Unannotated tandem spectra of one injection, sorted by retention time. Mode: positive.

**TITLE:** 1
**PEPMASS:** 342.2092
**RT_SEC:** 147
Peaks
(86.088, 11)
(183.133, 10)
(211.126, 12)
(229.135, 100)
(230.138, 8)
(342.209, 18)

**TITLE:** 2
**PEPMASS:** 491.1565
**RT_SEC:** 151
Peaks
(120.048, 3)
(136.039, 25)
(229.094, 100)
(230.097, 11)
(235.082, 10)
(263.068, 7)
(344.091, 3)

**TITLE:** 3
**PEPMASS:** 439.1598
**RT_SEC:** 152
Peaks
(86.070, 21)
(98.030, 8)
(183.094, 34)
(211.081, 53)
(212.085, 7)
(229.086, 62)
(230.090, 7)
(326.109, 100)
(327.113, 14)
(439.161, 29)

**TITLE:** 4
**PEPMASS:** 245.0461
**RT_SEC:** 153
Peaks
(98.025, 2)
(120.040, 33)
(121.043, 2)
(148.026, 3)
(153.015, 5)
(154.022, 38)
(155.027, 4)
(172.054, 3)
(217.062, 18)
(245.046, 100)

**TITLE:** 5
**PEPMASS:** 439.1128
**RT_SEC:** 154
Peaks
(86.061, 29)
(116.023, 18)
(183.075, 45)
(211.058, 100)
(212.061, 10)
(229.061, 31)
(324.096, 55)
(325.099, 9)
(326.075, 32)
(439.113, 61)

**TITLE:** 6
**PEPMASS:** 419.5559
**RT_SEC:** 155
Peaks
(155.018, 25)
(183.075, 14)
(213.001, 14)
(217.045, 24)
(230.020, 100)
(231.021, 13)
(245.028, 13)
(337.086, 40)
(365.069, 29)
(399.040, 15)

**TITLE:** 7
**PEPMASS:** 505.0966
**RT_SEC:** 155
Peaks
(86.061, 7)
(136.020, 24)
(229.061, 100)
(230.064, 11)
(249.059, 10)
(277.041, 4)

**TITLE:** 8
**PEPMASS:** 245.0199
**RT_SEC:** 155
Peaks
(98.016, 9)
(103.008, 1)
(120.027, 44)
(121.030, 3)
(130.990, 1)
(152.997, 3)
(154.005, 23)
(172.035, 3)
(217.037, 8)
(245.020, 100)

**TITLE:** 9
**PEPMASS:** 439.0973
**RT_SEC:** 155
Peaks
(86.058, 43)
(116.019, 21)
(183.068, 52)
(211.051, 100)
(212.053, 10)
(213.065, 8)
(229.053, 33)
(324.085, 56)
(326.063, 33)
(439.098, 72)

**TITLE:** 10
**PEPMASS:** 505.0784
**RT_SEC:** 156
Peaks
(86.058, 7)
(136.015, 16)
(229.053, 100)
(230.011, 8)
(230.056, 10)
(249.049, 11)
(277.034, 4)

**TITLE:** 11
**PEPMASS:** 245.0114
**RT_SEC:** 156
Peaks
(98.013, 11)
(103.004, 2)
(120.023, 58)
(121.027, 4)
(152.992, 5)
(153.999, 36)
(155.004, 2)
(172.030, 5)
(217.029, 8)
(245.011, 100)

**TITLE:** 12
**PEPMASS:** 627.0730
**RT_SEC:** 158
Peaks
(120.027, 9)
(127.030, 13)
(155.013, 23)
(217.038, 17)
(229.053, 47)
(245.020, 11)
(286.050, 16)
(383.060, 100)
(384.063, 21)
(627.073, 82)

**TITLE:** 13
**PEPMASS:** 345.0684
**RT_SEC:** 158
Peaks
(86.058, 34)
(110.022, 100)
(116.019, 48)
(138.004, 9)
(165.988, 15)
(178.055, 31)
(223.056, 49)
(229.054, 56)
(230.056, 10)
(251.038, 79)

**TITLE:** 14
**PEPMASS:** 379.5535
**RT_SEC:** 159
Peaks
(102.013, 59)
(118.038, 100)
(120.032, 45)
(143.059, 54)
(217.044, 95)
(227.009, 65)
(229.025, 38)
(245.029, 95)
(268.057, 54)
(344.043, 67)

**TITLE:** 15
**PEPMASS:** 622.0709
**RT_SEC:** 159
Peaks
(116.023, 15)
(120.031, 15)
(136.020, 33)
(217.045, 45)
(235.049, 14)
(245.028, 60)
(263.032, 22)
(360.045, 100)
(361.048, 23)
(383.073, 10)

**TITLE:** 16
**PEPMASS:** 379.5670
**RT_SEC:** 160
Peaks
(86.065, 61)
(102.016, 53)
(118.042, 100)
(120.036, 59)
(143.066, 45)
(217.052, 96)
(227.020, 53)
(245.038, 52)
(268.065, 52)
(344.054, 75)

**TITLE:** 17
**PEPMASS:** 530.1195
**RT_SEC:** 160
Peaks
(120.040, 5)
(127.044, 14)
(155.029, 18)
(229.078, 100)
(230.081, 13)
(302.049, 11)
(376.097, 7)
(399.068, 3)
(530.120, 11)

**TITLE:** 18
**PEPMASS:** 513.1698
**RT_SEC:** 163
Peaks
(84.025, 10)
(120.053, 25)
(126.025, 9)
(171.110, 30)
(199.098, 14)
(217.083, 20)
(245.058, 100)
(246.060, 12)
(342.104, 15)
(455.161, 15)

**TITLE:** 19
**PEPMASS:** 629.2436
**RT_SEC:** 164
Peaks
(86.079, 28)
(127.062, 38)
(155.051, 62)
(183.113, 55)
(217.092, 26)
(229.110, 32)
(328.159, 100)
(383.154, 25)
(627.229, 30)
(629.242, 68)

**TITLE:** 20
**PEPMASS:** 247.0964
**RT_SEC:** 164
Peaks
(113.012, 14)
(120.057, 100)
(121.062, 17)
(130.038, 13)
(156.067, 7)
(174.093, 41)
(175.096, 11)
(202.082, 8)
(219.104, 30)
(247.096, 81)

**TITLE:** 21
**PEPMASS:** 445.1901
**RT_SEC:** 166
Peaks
(136.059, 100)
(155.063, 16)
(217.108, 22)
(229.127, 58)
(235.115, 53)
(245.098, 19)
(263.107, 18)
(286.142, 13)
(383.181, 50)
(399.154, 32)

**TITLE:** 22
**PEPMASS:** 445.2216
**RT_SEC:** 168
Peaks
(127.080, 12)
(136.069, 100)
(155.073, 16)
(217.123, 25)
(229.143, 52)
(235.132, 51)
(245.116, 21)
(263.126, 14)
(383.207, 48)
(399.182, 31)

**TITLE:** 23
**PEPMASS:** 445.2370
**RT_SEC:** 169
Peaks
(120.078, 16)
(136.074, 100)
(155.079, 18)
(217.130, 31)
(229.152, 66)
(235.139, 67)
(245.125, 23)
(263.134, 18)
(383.223, 51)
(399.197, 33)

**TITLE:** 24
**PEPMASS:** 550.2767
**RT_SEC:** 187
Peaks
(86.097, 17)
(116.069, 16)
(155.083, 13)
(183.151, 17)
(229.156, 19)
(230.112, 100)
(337.226, 18)
(359.160, 18)
(365.215, 13)
(365.228, 14)

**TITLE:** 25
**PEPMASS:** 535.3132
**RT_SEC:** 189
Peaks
(180.102, 55)
(182.117, 20)
(194.118, 22)
(196.172, 11)
(237.196, 12)
(265.191, 44)
(293.187, 100)
(294.189, 14)
(321.181, 32)
(535.314, 13)

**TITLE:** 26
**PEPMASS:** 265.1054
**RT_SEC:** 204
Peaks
(85.065, 7)
(114.999, 10)
(120.081, 35)
(121.085, 7)
(151.127, 11)
(153.094, 9)
(166.084, 12)
(188.067, 9)
(224.155, 10)
(265.105, 100)

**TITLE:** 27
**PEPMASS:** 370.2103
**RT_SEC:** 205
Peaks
(86.097, 28)
(160.050, 32)
(178.060, 49)
(183.148, 24)
(188.046, 22)
(206.057, 19)
(211.142, 17)
(229.154, 100)
(273.134, 90)
(301.130, 94)

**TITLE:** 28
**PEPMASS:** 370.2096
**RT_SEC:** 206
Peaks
(86.097, 24)
(160.047, 39)
(178.060, 27)
(183.149, 20)
(188.045, 26)
(206.057, 24)
(229.154, 66)
(273.132, 100)
(301.127, 68)
(302.129, 12)

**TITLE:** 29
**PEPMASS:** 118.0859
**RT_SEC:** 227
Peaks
(76.932, 16)
(94.006, 11)
(112.977, 4)
(118.088, 100)

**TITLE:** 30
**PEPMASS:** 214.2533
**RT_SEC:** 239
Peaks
(85.103, 16)
(125.020, 3)
(131.934, 4)
(144.000, 3)
(156.088, 6)
(157.078, 4)
(172.055, 5)
(187.122, 4)
(195.133, 6)
(214.255, 100)

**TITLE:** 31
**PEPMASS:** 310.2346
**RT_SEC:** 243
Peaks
(97.066, 9)
(112.122, 10)
(157.074, 10)
(180.980, 8)
(231.094, 9)
(281.264, 8)
(289.111, 8)
(294.154, 11)
(295.201, 9)
(310.230, 100)

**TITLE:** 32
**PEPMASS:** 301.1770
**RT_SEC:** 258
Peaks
(132.992, 13)
(133.063, 18)
(134.069, 10)
(246.993, 11)
(259.084, 11)
(261.125, 10)
(279.092, 23)
(282.279, 13)
(297.089, 10)
(301.175, 100)

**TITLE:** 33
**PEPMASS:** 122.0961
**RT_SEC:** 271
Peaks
(105.068, 100)
(122.099, 29)

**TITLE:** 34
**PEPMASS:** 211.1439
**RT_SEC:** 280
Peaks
(86.100, 13)
(98.060, 17)
(99.990, 6)
(113.962, 9)
(145.998, 7)
(149.071, 9)
(182.116, 7)
(182.991, 7)
(183.150, 9)
(211.146, 100)

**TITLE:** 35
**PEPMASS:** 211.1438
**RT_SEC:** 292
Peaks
(82.065, 7)
(84.961, 8)
(86.097, 9)
(98.062, 16)
(114.091, 14)
(121.071, 7)
(153.067, 8)
(155.157, 6)
(184.156, 6)
(211.145, 100)

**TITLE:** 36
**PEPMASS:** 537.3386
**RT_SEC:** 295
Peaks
(111.044, 4)
(127.033, 3)
(219.114, 3)
(241.101, 3)
(365.049, 3)
(371.049, 4)
(441.838, 2)
(519.705, 3)
(535.376, 3)
(537.341, 100)

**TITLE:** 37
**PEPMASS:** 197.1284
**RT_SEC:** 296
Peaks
(100.074, 6)
(105.027, 6)
(124.117, 8)
(153.065, 21)
(155.097, 6)
(164.098, 8)
(169.135, 14)
(170.993, 6)
(173.098, 7)
(197.126, 100)

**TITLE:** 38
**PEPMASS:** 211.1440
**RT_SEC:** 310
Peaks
(98.055, 6)
(110.058, 9)
(114.094, 9)
(138.123, 6)
(139.024, 6)
(154.072, 8)
(155.157, 7)
(168.919, 10)
(183.152, 15)
(211.146, 100)

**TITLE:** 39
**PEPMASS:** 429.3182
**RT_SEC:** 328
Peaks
(174.907, 5)
(189.044, 5)
(212.002, 5)
(244.045, 5)
(281.191, 6)
(308.949, 5)
(312.770, 5)
(337.085, 5)
(363.026, 5)
(429.320, 100)

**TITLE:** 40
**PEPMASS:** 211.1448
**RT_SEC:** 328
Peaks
(86.097, 15)
(87.081, 12)
(98.061, 19)
(110.097, 8)
(151.075, 10)
(154.075, 10)
(155.159, 15)
(170.070, 9)
(183.151, 20)
(211.146, 100)

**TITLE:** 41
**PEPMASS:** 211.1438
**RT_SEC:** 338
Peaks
(81.036, 12)
(86.097, 31)
(98.048, 6)
(98.058, 7)
(114.090, 6)
(155.079, 9)
(183.169, 6)
(184.150, 6)
(191.043, 9)
(211.146, 100)

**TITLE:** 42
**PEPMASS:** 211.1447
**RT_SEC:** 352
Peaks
(86.096, 25)
(125.070, 5)
(152.978, 5)
(153.066, 6)
(154.993, 3)
(168.079, 9)
(192.050, 6)
(194.114, 9)
(211.145, 100)

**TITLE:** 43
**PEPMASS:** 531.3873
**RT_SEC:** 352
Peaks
(99.985, 5)
(110.979, 5)
(225.003, 5)
(229.158, 16)
(263.099, 5)
(283.116, 6)
(323.107, 6)
(323.167, 5)
(344.877, 7)
(531.385, 100)

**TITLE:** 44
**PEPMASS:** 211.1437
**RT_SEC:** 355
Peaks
(86.097, 15)
(98.060, 6)
(104.027, 8)
(109.101, 7)
(151.045, 7)
(154.073, 15)
(157.082, 8)
(183.150, 6)
(185.085, 8)
(211.145, 100)

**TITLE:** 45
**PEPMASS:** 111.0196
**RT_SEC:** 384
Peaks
(78.999, 41)
(83.997, 27)
(84.998, 12)
(88.003, 100)
(89.000, 11)
(93.000, 14)
(97.010, 38)
(98.003, 31)
(106.018, 15)
(111.021, 22)

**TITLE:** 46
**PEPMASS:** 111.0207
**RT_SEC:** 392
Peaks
(78.999, 34)
(79.994, 8)
(83.998, 9)
(88.004, 100)
(88.998, 7)
(93.000, 9)
(97.009, 72)
(98.003, 9)
(100.013, 13)
(106.019, 8)

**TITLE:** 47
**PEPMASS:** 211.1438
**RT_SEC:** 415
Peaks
(86.097, 14)
(98.058, 6)
(100.078, 6)
(114.095, 5)
(157.099, 5)
(168.075, 5)
(168.116, 5)
(184.147, 5)
(185.156, 5)
(211.141, 100)

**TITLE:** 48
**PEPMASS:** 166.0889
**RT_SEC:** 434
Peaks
(103.057, 5)
(120.080, 100)
(123.049, 13)
(123.093, 7)
(124.087, 12)
(125.080, 21)
(137.068, 7)
(148.083, 11)

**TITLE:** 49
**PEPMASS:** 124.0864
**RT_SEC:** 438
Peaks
(123.078, 5)
(123.092, 12)
(124.033, 2)
(124.086, 100)

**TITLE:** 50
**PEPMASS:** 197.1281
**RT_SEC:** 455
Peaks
(98.058, 11)
(125.077, 8)
(141.139, 12)
(153.063, 5)
(154.070, 6)
(197.130, 100)

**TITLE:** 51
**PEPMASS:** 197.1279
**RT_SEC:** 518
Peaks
(98.056, 4)
(100.074, 6)
(140.061, 8)
(154.076, 5)
(155.107, 6)
(169.144, 16)
(182.089, 6)
(197.131, 100)

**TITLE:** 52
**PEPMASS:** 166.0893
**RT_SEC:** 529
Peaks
(83.063, 8)
(102.044, 6)
(120.079, 100)
(123.091, 10)
(124.087, 10)
(125.078, 7)
(148.071, 5)
(149.073, 6)
(150.066, 7)
(150.113, 5)

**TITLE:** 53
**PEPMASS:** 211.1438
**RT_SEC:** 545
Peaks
(85.073, 5)
(86.097, 12)
(95.045, 6)
(95.082, 7)
(98.059, 7)
(130.063, 7)
(138.124, 10)
(151.073, 6)
(178.099, 5)
(211.146, 100)

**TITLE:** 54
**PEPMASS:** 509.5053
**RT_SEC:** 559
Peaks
(226.213, 17)
(253.265, 41)
(254.249, 98)
(255.254, 17)
(271.276, 68)
(281.295, 25)
(282.279, 100)
(283.288, 20)
(299.306, 76)
(509.507, 84)

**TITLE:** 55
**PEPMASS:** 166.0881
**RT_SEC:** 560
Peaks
(97.073, 5)
(99.055, 3)
(120.081, 100)
(121.084, 6)
(123.056, 4)
(124.087, 12)
(125.083, 6)
(131.031, 4)
(148.085, 12)
(150.047, 4)

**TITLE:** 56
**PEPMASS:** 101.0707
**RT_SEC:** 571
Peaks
(100.076, 18)
(101.070, 100)
(101.140, 5)

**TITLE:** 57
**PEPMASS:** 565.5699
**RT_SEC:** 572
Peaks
(281.296, 28)
(282.282, 100)
(283.284, 12)
(299.308, 58)
(300.313, 10)
(309.331, 24)
(310.312, 73)
(311.321, 12)
(327.340, 43)
(565.570, 73)

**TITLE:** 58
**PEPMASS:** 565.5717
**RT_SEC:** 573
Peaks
(281.298, 43)
(282.282, 100)
(283.286, 23)
(299.309, 63)
(309.330, 31)
(310.314, 99)
(311.318, 23)
(327.341, 65)
(328.344, 16)
(565.573, 93)

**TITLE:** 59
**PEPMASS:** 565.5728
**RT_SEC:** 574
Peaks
(281.297, 37)
(282.282, 94)
(283.288, 13)
(299.309, 54)
(309.330, 26)
(310.314, 100)
(311.319, 24)
(327.341, 52)
(328.345, 13)
(565.573, 83)

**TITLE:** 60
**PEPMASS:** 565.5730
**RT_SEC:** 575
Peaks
(281.299, 34)
(282.283, 97)
(283.285, 17)
(299.309, 62)
(300.313, 11)
(309.329, 35)
(310.315, 100)
(311.318, 21)
(327.341, 55)
(565.573, 91)

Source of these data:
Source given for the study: Homo sapiens
Mass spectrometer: maXis
Preparation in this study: Culture supernatant cleaned by Oasis HLB SPE (wash 5% methanol, elute 100% methanol); reverse phase C18 LC-MS, positive ESI, maXis Impact HD.
Setting: aerobic
Method: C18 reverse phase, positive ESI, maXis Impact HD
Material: culture supernatant
Medium: tryptic soy broth
Extract: SPE, 100% methanol elution
Strain: Staphylococcus hominis SK119
Data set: HMP cultures full set
